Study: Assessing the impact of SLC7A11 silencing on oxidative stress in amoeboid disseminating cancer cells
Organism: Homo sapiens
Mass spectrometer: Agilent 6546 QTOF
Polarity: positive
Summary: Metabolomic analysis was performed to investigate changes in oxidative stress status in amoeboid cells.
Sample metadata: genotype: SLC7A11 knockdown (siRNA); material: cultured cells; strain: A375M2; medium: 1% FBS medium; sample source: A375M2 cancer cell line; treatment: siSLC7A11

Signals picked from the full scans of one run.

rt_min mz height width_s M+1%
7.94 101.038 6.7e3 11 -
7.94 245.184 6.7e3 8 -
7.94 417.943 6.0e3 11 -
7.94 385.999 5.5e3 10 -
7.94 261.089 5.5e3 11 -
7.94 331.164 5.3e3 9 -
7.94 369.110 5.2e3 10 -
7.95 122.087 2.0e4 12 -
7.95 423.142 8.2e3 5 -
7.95 148.075 6.7e3 11 -
7.95 117.057 5.4e3 13 -
7.95 119.079 5.2e3 10 -
7.97 124.075 2.5e4 8 8
7.97 483.190 1.6e4 7 22
7.97 418.050 1.3e4 8 25
7.97 631.970 1.2e4 8 -
7.97 471.974 1.2e4 6 18
7.97 440.039 1.0e4 7 -
7.97 647.937 9.1e3 7 -
7.97 116.033 8.9e3 11 -
7.97 653.951 8.2e3 7 -
7.97 407.164 5.3e3 4 -
7.99 128.001 1.7e4 8 -
7.99 609.989 1.6e4 8 17
7.99 224.088 1.4e4 10 -
7.99 653.136 1.2e4 8 -
7.99 242.084 1.1e4 9 -
7.99 256.153 9.9e3 5 -
7.99 160.096 9.5e3 5 -
7.99 420.039 7.2e3 8 -
7.99 462.024 7.0e3 7 -
7.99 341.911 7.0e3 6 -
7.99 675.115 6.9e3 6 -
7.99 418.063 6.1e3 7 -
7.99 675.935 5.6e3 6 -
7.99 416.017 5.0e3 6 -
8.00 343.986 9.0e3 12 -
8.00 477.990 8.5e3 7 -
8.00 440.861 5.4e3 12 -
8.00 113.059 5.3e3 9 -
8.02 174.148 2.1e4 7 -
8.02 357.974 9.5e3 13 -
8.02 326.050 5.3e3 7 -
8.04 490.158 8.8e3 5 -
8.04 465.126 8.8e3 6 -
8.04 521.331 7.2e3 5 -
8.04 150.022 6.3e3 8 -
8.04 231.083 6.0e3 6 -
8.05 669.027 1.6e4 4 -
8.05 653.060 1.5e4 3 -
8.05 477.100 1.5e4 4 -
8.05 102.091 1.2e4 11 -
8.05 254.185 1.0e4 5 -
8.05 486.359 9.3e3 10 -
8.05 320.120 5.3e3 4 -
8.07 690.192 1.7e4 4 -
8.07 823.009 1.5e4 4 -
8.07 909.222 8.5e3 5 -
8.07 807.042 7.6e3 4 -
8.07 277.095 7.2e3 11 -
8.07 153.052 5.2e3 9 -
8.09 1320.372 9.5e3 16 54
8.09 153.065 9.0e3 17 -
8.10 376.115 1.7e4 17 -
8.10 434.112 1.5e4 16 -
8.10 905.213 1.0e4 18 -
8.10 269.056 9.2e3 7 -
8.10 295.073 8.4e3 14 -
8.10 1475.358 7.9e3 16 -
8.10 1601.941 7.8e3 15 -
8.10 126.061 7.1e3 18 -
8.10 433.570 7.1e3 6 -
8.10 418.115 6.8e3 15 -
8.10 1386.875 6.6e3 14 -
8.10 1309.382 6.2e3 14 -
8.10 1065.195 5.8e3 4 -
8.10 433.641 5.1e3 10 -
8.12 1042.230 2.0e4 17 -
8.12 203.073 1.4e4 17 -
8.12 199.070 1.1e4 16 -
8.12 259.037 8.4e3 11 -
8.12 114.000 7.5e3 15 -
8.12 114.008 6.8e3 16 -
8.12 433.789 5.5e3 6 -
8.14 302.194 1.4e4 9 21
8.14 633.071 8.4e3 11 -
8.14 123.116 6.4e3 12 -
8.15 561.194 1.1e4 9 -
8.15 410.097 1.0e4 18 -
8.15 213.535 9.8e3 20 -
8.15 1512.306 9.3e3 16 -
8.15 649.045 9.0e3 20 -
8.15 909.227 8.9e3 16 -
8.15 468.279 6.7e3 9 -
8.15 354.164 5.4e3 9 -
8.15 601.331 5.4e3 6 -
8.17 537.183 1.9e4 6 30
8.17 1080.177 1.3e4 18 -
8.17 144.065 1.0e4 4 -
8.17 649.053 6.8e3 7 -
8.17 477.315 6.5e3 5 -
8.17 277.117 5.1e3 10 -
8.19 904.215 2.1e4 17 -
8.19 129.995 7.4e3 17 -
8.19 145.060 7.1e3 17 -
8.19 433.587 6.9e3 15 58
8.19 136.038 6.7e3 16 -
8.19 1405.361 5.8e3 13 -
8.19 1188.783 5.4e3 15 78
8.20 313.083 2.0e4 16 -
8.20 230.047 1.9e4 16 -
8.20 1297.894 1.6e4 5 71
8.20 239.083 1.5e4 17 -
8.20 1319.371 1.4e4 16 -
8.20 142.031 1.3e4 16 -
8.20 1601.928 9.5e3 7 111
8.20 181.060 8.6e3 15 -
8.20 436.180 7.8e3 13 -
8.20 108.044 7.7e3 17 -
8.20 1601.450 6.6e3 15 -
8.20 1386.394 6.3e3 10 97
8.20 257.076 6.1e3 15 -
8.20 433.694 5.7e3 12 -
8.20 1308.384 5.6e3 13 102
8.20 433.849 5.1e3 15 -
8.22 433.383 2.4e4 17 27
8.22 258.089 2.1e4 16 18
8.22 1514.457 1.9e4 7 41
8.22 1335.340 1.7e4 16 55
8.22 340.094 1.7e4 16 23
8.22 1513.457 1.6e4 5 115
8.22 128.033 1.5e4 16 -
8.22 1385.374 1.2e4 15 98
8.22 129.065 1.1e4 16 -
8.22 233.057 1.1e4 11 -
8.22 202.081 1.1e4 13 -
8.22 433.484 1.0e4 16 40
8.22 433.434 9.7e3 16 44
8.22 433.532 9.2e3 15 55
8.22 433.507 8.8e3 15 55
8.22 107.060 7.8e3 16 -
8.22 185.037 7.5e3 17 -
8.22 1602.938 6.6e3 14 -
8.22 1601.435 6.2e3 9 102
8.22 229.063 5.7e3 15 -
8.22 1524.955 5.3e3 7 103
8.22 1321.367 5.1e3 10 58
8.22 433.667 5.1e3 14 -
8.24 160.042 1.9e4 17 -
8.24 259.073 1.6e4 16 -
8.24 433.409 1.4e4 16 33
8.24 433.461 1.1e4 16 55
8.24 187.053 7.5e3 18 -
8.24 183.057 6.8e3 10 -
8.24 247.073 6.2e3 17 -
8.24 179.047 5.7e3 11 -
8.24 1387.376 5.6e3 13 -
8.24 213.068 5.5e3 16 -
8.24 202.104 5.3e3 15 -
8.24 162.021 5.2e3 18 -
8.24 433.945 5.2e3 9 -
8.24 433.827 5.1e3 11 -
8.24 435.106 5.1e3 7 -
8.25 441.330 1.2e4 5 -
8.25 1385.890 7.4e3 13 82
8.25 1188.282 6.0e3 15 -
8.25 433.686 5.9e3 15 -
8.25 1316.864 5.6e3 15 120
8.25 296.083 5.2e3 5 -
8.27 827.926 1.9e4 7 -
8.27 709.938 1.8e4 5 -
8.27 827.757 1.4e4 6 106
8.27 197.988 1.3e4 19 -
8.27 530.188 1.2e4 8 28
8.27 710.081 1.2e4 6 -
8.27 709.652 1.2e4 7 -
8.27 1495.334 9.2e3 17 69
8.27 1043.243 8.0e3 6 -
8.27 621.071 7.2e3 4 -
8.27 1495.360 6.5e3 12 -
8.27 1065.197 6.4e3 13 47
8.27 115.001 5.2e3 15 -
8.27 565.178 5.1e3 13 -
8.27 993.713 5.0e3 7 -
8.29 1474.360 1.7e4 16 33
8.29 633.059 1.4e4 19 -
8.29 1511.303 1.4e4 16 -
8.29 828.259 1.3e4 7 -
8.29 1043.229 1.0e4 16 36
8.29 993.508 8.7e3 5 -
8.29 231.042 8.6e3 16 -
8.29 156.011 8.1e3 16 -
8.29 364.116 7.7e3 11 -
8.29 433.719 7.5e3 13 -
8.29 477.162 6.3e3 9 -
8.29 828.422 6.1e3 8 -
8.29 434.093 6.1e3 16 -
8.29 993.110 6.1e3 5 -
8.29 1404.846 6.0e3 15 58
8.29 102.054 5.9e3 16 -
